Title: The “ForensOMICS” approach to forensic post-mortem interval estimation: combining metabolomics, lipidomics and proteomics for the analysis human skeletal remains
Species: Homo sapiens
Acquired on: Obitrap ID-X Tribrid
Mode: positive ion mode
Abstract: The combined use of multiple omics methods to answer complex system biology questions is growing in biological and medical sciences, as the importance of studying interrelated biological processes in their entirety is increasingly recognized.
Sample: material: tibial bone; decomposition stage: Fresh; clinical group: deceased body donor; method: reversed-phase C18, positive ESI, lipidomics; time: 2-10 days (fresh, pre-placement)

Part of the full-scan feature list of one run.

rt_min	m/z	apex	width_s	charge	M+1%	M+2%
4.86	882.6671	4.3e5	3	-	-	-
4.86	884.6839	4.3e5	2	-	-	-
4.86	532.3879	4.3e5	13	-	-	-
4.86	794.6154	4.3e5	9	1	45	-
4.86	822.6471	4.3e5	10	-	-	-
4.86	898.6983	4.3e5	6	1	61	-
4.86	998.7865	4.3e5	3	-	-	-
4.86	1008.8060	4.2e5	4	-	-	-
4.86	744.5865	4.2e5	3	-	-	-
4.86	554.4274	4.1e5	4	-	-	-
4.86	865.5969	4.0e5	3	2	77	-
4.86	900.7145	3.9e5	3	-	-	-
4.86	800.5660	3.8e5	17	-	-	-
4.86	854.6725	3.8e5	3	-	-	-
4.86	983.7184	3.8e5	3	-	-	-
4.86	957.7038	3.8e5	2	-	-	-
4.86	968.7409	3.7e5	9	-	-	-
4.86	981.7015	3.7e5	5	-	-	-
4.86	824.6261	3.7e5	3	-	-	-
4.93	508.4374	2.4e6	9	1	37	-
4.94	463.3801	7.2e5	10	-	-	-
5.01	534.3887	4.0e5	6	-	-	-
5.02	497.4259	3.8e5	5	-	-	-
5.03	452.3962	1.2e6	5	1	29	-
5.03	466.4118	1.1e6	5	1	30	-
5.03	378.3595	1.1e6	5	1	26	-
5.03	408.3700	9.5e5	5	-	-	-
5.03	717.5566	4.8e5	5	1	41	-
5.03	924.1419	3.8e5	5	-	-	-
5.04	676.5527	2.7e6	6	1	47	-
5.04	422.3857	1.4e6	5	-	-	-
5.04	510.4383	1.1e6	3	1	25	-
5.04	1036.7728	8.5e5	3	-	-	-
5.04	843.5859	7.2e5	5	-	-	-
5.04	554.4640	6.6e5	3	1	26	-
5.04	822.0737	5.9e5	4	1	25	-
5.04	631.4944	5.4e5	8	1	49	-
5.04	629.4711	5.2e5	5	-	-	-
5.04	653.4766	5.1e5	6	-	-	-
5.04	598.4903	4.7e5	5	-	-	-
5.04	422.3496	4.7e5	5	-	-	-
5.04	583.4116	4.6e5	5	-	-	-
5.04	480.3911	4.6e5	3	-	-	-
5.04	638.9746	4.5e5	4	-	-	-
5.04	712.5735	4.1e5	6	1	44	-
5.04	880.6176	4.0e5	5	-	-	-
5.04	820.6002	3.9e5	5	-	-	-
5.04	760.5429	3.9e5	5	-	-	-
5.04	651.4574	3.9e5	4	3	66	-
5.04	836.5898	3.9e5	5	-	-	-
5.04	541.4515	3.7e5	5	-	-	-
5.29	670.2434	2.9e6	6	1	53	54
5.29	698.2745	1.1e6	6	1	69	47
5.29	697.5270	9.9e5	6	1	49	-
5.29	832.6367	5.1e5	10	-	-	-
5.30	628.5007	8.3e5	10	-	-	-
5.30	1080.7994	5.9e5	6	-	-	-
5.30	865.5973	3.7e5	6	-	-	-
5.30	744.5850	3.7e5	11	-	-	-
5.36	642.5316	1.7e6	8	1	42	-
5.36	472.4376	1.6e6	6	-	-	-
5.36	466.4118	1.3e6	9	1	28	-
5.36	510.4378	1.2e6	2	-	-	-
5.36	647.4872	1.0e6	10	1	38	-
5.36	822.6462	9.5e5	15	1	42	-
5.36	848.6620	9.3e5	12	-	-	-
5.36	836.5901	9.3e5	2	-	-	-
5.36	850.6768	8.0e5	6	1	52	-
5.36	727.0265	7.8e5	2	-	-	-
5.36	636.7820	7.2e5	4	-	-	-
5.36	824.6611	6.6e5	3	-	-	-
5.36	444.4063	6.0e5	6	1	32	-
5.36	453.4000	5.7e5	2	-	-	-
5.36	576.4128	5.1e5	2	-	-	-
5.36	541.4518	4.9e5	6	-	-	-
5.36	861.6693	4.8e5	3	-	-	-
5.36	580.4308	4.7e5	10	-	-	-
5.36	507.4056	4.6e5	7	-	-	-
5.36	423.3891	4.6e5	2	-	-	-
5.36	946.1542	4.5e5	6	-	-	-
5.36	392.3388	4.2e5	7	-	-	-
5.36	1006.7916	4.2e5	6	1	59	-
5.36	597.7523	4.0e5	3	-	-	-
5.36	844.5875	3.7e5	3	-	-	-
5.40	723.5431	6.2e5	6	1	49	-
5.40	427.3796	5.8e5	6	1	33	-
5.41	473.4410	5.2e5	5	-	-	-
5.41	849.6650	4.5e5	6	-	-	-
5.41	794.6151	3.9e5	19	-	-	-
5.45	673.5022	2.0e6	11	1	44	-
5.46	533.4216	5.0e5	10	-	-	-
5.46	714.2153	4.5e5	7	1	62	50
5.49	687.1844	6.2e5	13	-	-	-
5.49	524.3759	5.9e5	7	-	-	-
5.50	654.5680	1.8e6	9	1	43	10
5.52	429.3742	8.2e5	5	1	29	-
5.52	631.4920	6.0e5	8	1	46	-
5.53	591.4996	7.2e5	8	1	46	-
5.54	686.1838	9.0e5	13	-	-	-
5.54	583.0769	5.2e5	3	-	-	-
5.57	453.3354	9.1e5	6	1	30	-
5.57	688.1824	4.5e5	13	-	-	-
5.58	504.4427	7.2e5	6	-	-	-
5.61	617.5152	2.4e6	9	1	43	7
5.61	657.5078	1.8e6	8	-	-	-
5.61	422.3857	1.2e6	21	-	-	-
5.61	492.4064	5.7e5	4	-	-	-
5.61	622.1063	5.1e5	13	-	-	-
5.61	626.2167	4.9e5	6	1	51	-
5.61	583.4114	4.1e5	6	-	-	-
5.64	646.4704	9.6e5	11	-	-	-
5.64	880.1152	9.3e5	13	-	-	-
5.64	607.4947	8.3e5	6	1	24	-
5.64	836.5900	7.3e5	8	-	-	-
5.64	858.6037	7.3e5	6	-	-	-
5.64	812.6254	5.5e5	11	-	-	-
5.64	840.6557	4.9e5	6	-	-	-
5.64	761.5487	4.1e5	4	-	-	-
5.64	480.4276	4.1e5	11	-	-	-
5.64	909.6249	4.1e5	6	2	74	-
5.64	630.4785	4.0e5	8	-	-	-
5.64	961.7537	4.0e5	4	-	-	-
5.64	822.5739	3.9e5	5	-	-	-
5.64	589.4841	3.9e5	5	-	-	-
5.64	779.0503	3.8e5	3	-	-	-
5.64	974.7302	3.8e5	12	-	-	-
5.64	1005.7799	3.7e5	5	-	-	-
5.64	859.1048	3.6e5	7	-	-	-
5.66	945.6534	3.7e5	11	1	59	-
5.67	604.4984	1.3e6	6	1	41	-
5.67	1106.8681	1.1e6	4	1	77	32
5.67	1083.7929	1.1e6	5	1	81	36
5.67	534.4102	7.3e5	5	-	-	-
5.67	1061.8096	6.9e5	4	1	68	-
5.67	905.6960	6.1e5	8	-	-	-
5.67	590.4838	5.0e5	6	-	-	-
5.67	575.4465	4.7e5	7	-	-	-
5.67	569.3650	4.0e5	5	-	-	-
5.67	620.5124	3.7e5	5	-	-	-
5.71	677.5605	1.6e6	6	-	-	-
5.71	598.4905	4.3e5	14	-	-	-
5.71	589.4618	4.0e5	3	-	-	-
5.72	510.4379	9.6e5	6	-	-	-
5.72	466.4117	9.0e5	32	-	-	-
5.72	619.5100	6.4e5	6	-	-	-
5.74	592.4621	1.7e6	5	1	25	-
5.74	633.5103	1.5e6	6	1	36	-
5.74	564.4308	1.0e6	5	1	34	-
5.74	655.4927	9.4e5	6	-	-	-
5.74	838.6411	5.9e5	15	-	-	-
5.74	650.5372	4.1e5	7	1	48	-
5.74	880.6163	4.1e5	7	-	-	-
5.74	887.6117	3.6e5	5	-	-	-
5.76	866.6728	4.7e5	22	-	-	-
5.77	419.3537	4.0e5	7	-	-	-
5.83	721.5859	3.7e5	5	1	54	-
5.86	563.0700	9.4e5	43	-	-	-
5.86	711.5431	6.8e5	5	1	36	-
5.86	607.4947	6.2e5	9	-	-	-
5.86	396.3853	3.7e5	5	-	-	-
5.90	629.4734	5.6e5	10	-	-	-
5.90	636.4475	3.9e5	11	-	-	-
5.91	701.5608	1.0e6	8	1	31	-
5.91	624.4573	7.0e5	21	-	-	-
5.91	491.8774	3.9e5	12	-	-	-
5.93	563.7388	4.7e5	13	-	-	-
5.96	655.4925	9.1e5	9	-	-	-
5.96	656.4960	6.7e5	6	-	-	-
5.96	554.4640	5.8e5	2	1	30	-
5.96	650.5370	4.2e5	7	1	42	-
5.96	810.6460	4.2e5	16	-	-	-
5.97	633.5101	1.6e6	8	1	42	11
5.97	548.7294	7.5e5	36	-	-	-
6.03	715.5766	5.0e5	7	-	-	-
6.04	682.5992	6.9e5	7	1	37	-
6.04	982.7897	5.1e5	20	-	-	-
6.04	658.5633	4.8e5	7	1	55	-
6.04	985.7345	3.9e5	12	-	-	-
6.04	585.4780	3.7e5	7	-	-	-
6.09	996.7714	7.7e5	24	-	-	-
6.09	1008.8075	6.2e5	11	1	71	31
6.09	1024.6793	3.9e5	5	1	58	-
6.10	970.7554	4.0e5	21	-	-	-
6.16	824.6618	1.8e6	18	-	-	-
6.16	579.9294	1.2e6	54	-	-	-
6.16	980.7767	1.1e6	18	1	62	-
6.16	698.5946	1.0e6	16	1	56	-
6.16	670.5635	9.1e5	15	1	42	-
6.16	510.4379	8.4e5	7	-	-	-
6.16	668.4838	8.4e5	27	-	-	-
6.16	703.5416	7.5e5	28	1	28	-
6.16	672.5784	7.3e5	9	1	40	-
6.16	705.0141	6.0e5	16	-	-	-
6.16	1004.7759	4.8e5	29	1	75	-
6.16	988.7808	4.7e5	22	-	-	-
6.16	997.7757	4.6e5	19	-	-	-
6.16	876.6951	4.4e5	13	-	-	-
6.16	1002.7609	4.2e5	18	-	-	-
6.16	836.6621	4.0e5	25	-	-	-
6.16	644.5473	3.9e5	9	1	41	-
